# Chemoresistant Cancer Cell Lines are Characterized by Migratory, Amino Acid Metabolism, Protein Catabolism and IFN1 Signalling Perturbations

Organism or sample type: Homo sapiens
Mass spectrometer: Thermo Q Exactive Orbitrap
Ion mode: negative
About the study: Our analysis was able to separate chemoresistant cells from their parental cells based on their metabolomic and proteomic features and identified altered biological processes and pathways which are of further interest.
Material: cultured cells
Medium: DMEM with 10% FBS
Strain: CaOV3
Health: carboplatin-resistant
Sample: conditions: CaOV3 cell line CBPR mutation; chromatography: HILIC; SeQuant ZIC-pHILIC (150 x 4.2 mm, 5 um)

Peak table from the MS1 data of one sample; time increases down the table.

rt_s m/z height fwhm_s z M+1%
877 183.4911 7.8e5 16 - -
877 281.9733 7.2e5 8 - -
877 689.9122 6.7e5 9 - -
877 170.0435 6.0e5 11 - -
878 456.0054 4.5e6 13 - -
878 561.9687 3.2e6 12 - -
878 539.9872 2.0e6 12 - -
878 197.9914 2.0e6 13 - -
878 492.4088 1.3e6 12 - -
878 343.9478 1.1e6 11 - -
878 373.0251 1.0e6 11 - -
878 776.7182 1.0e6 27 - -
878 470.4271 9.2e5 9 - -
878 444.4025 8.1e5 10 - -
878 499.9668 7.8e5 9 - -
879 386.4450 2.8e6 12 - -
879 412.0403 2.0e6 10 - -
879 481.4176 2.0e6 10 - -
879 439.4272 1.8e6 10 - -
879 353.8626 1.5e6 27 - -
879 667.9309 1.3e6 8 - -
879 645.9503 1.1e6 15 - -
879 404.4331 1.0e6 13 - -
879 433.4123 1.0e6 12 - -
879 272.0886 9.6e5 16 - -
879 367.9895 7.9e5 16 - -
879 508.1215 7.1e5 11 - -
879 605.9283 6.0e5 9 - -
880 128.0325 4.5e6 11 - -
880 339.9612 4.1e6 11 - -
880 405.9330 3.0e6 11 - -
880 172.0226 2.9e6 11 - -
880 251.9632 2.4e6 11 - -
880 434.0229 2.4e6 13 - -
880 445.9252 2.2e6 12 - -
880 518.0063 1.2e6 12 - -
880 465.9570 1.2e6 16 - -
880 457.4153 1.1e6 14 - -
880 551.8894 1.0e6 10 - -
880 617.8613 9.9e5 9 - -
880 412.0144 9.8e5 10 - -
880 468.4057 9.5e5 8 - -
880 366.0316 8.4e5 12 - -
880 467.9306 7.9e5 6 - -
880 491.9809 7.7e5 11 - -
880 287.8936 7.6e5 14 - -
880 391.4215 7.3e5 10 - -
880 431.9779 7.3e5 16 - -
880 1046.6045 6.9e5 12 - -
880 255.9500 6.6e5 10 - -
880 515.9601 6.4e5 8 - -
881 212.0149 4.0e6 12 - -
881 511.8970 2.6e6 10 - -
881 364.0353 2.3e6 13 - -
881 194.0045 1.9e6 12 - -
881 428.4360 1.6e6 16 - -
881 415.4237 1.2e6 13 - -
881 535.9449 1.1e6 12 - -
881 383.9508 1.1e6 12 - -
881 486.3947 9.4e5 10 - -
881 187.9884 9.1e5 9 - -
882 436.8439 3.4e6 30 - -
882 414.8618 2.6e6 31 - -
882 388.0136 2.3e6 14 - -
882 291.9556 2.0e6 9 - -
882 513.9628 1.6e6 13 - -
882 268.1036 1.2e6 12 - -
882 619.9258 1.2e6 14 - -
882 409.9958 1.1e6 14 - -
882 457.0069 9.4e5 14 - -
882 394.0047 8.8e5 11 - -
882 153.5323 8.0e5 8 - -
882 487.9377 7.5e5 16 - -
882 182.0585 6.9e5 13 - -
883 145.9988 4.1e6 13 - -
883 185.9915 2.2e6 12 - -
883 429.9815 1.9e6 12 - -
883 376.8652 1.8e6 27 - -
883 333.4629 1.7e6 13 - -
883 147.9959 1.7e6 11 - -
883 372.8582 1.3e6 17 - -
883 816.7118 9.4e5 22 - -
883 503.9313 7.8e5 9 - -
883 362.4421 7.2e5 15 - -
883 459.8283 6.4e5 16 - -
883 168.0429 6.1e5 7 - -
883 244.0326 5.8e5 9 - -
884 498.8181 4.3e6 31 - -
884 407.9989 2.7e6 16 - -
884 500.8155 2.0e6 28 - -
884 710.7464 1.4e6 23 - -
884 405.8443 1.4e6 25 - -
884 357.9274 1.3e6 14 - -
884 163.5254 9.8e5 14 - -
884 569.8586 9.8e5 12 - -
884 520.8265 9.4e5 25 - -
884 834.6768 8.3e5 23 - -
884 387.0195 7.9e5 14 - -
884 401.8371 7.4e5 16 - -
884 180.9517 6.4e5 7 - -
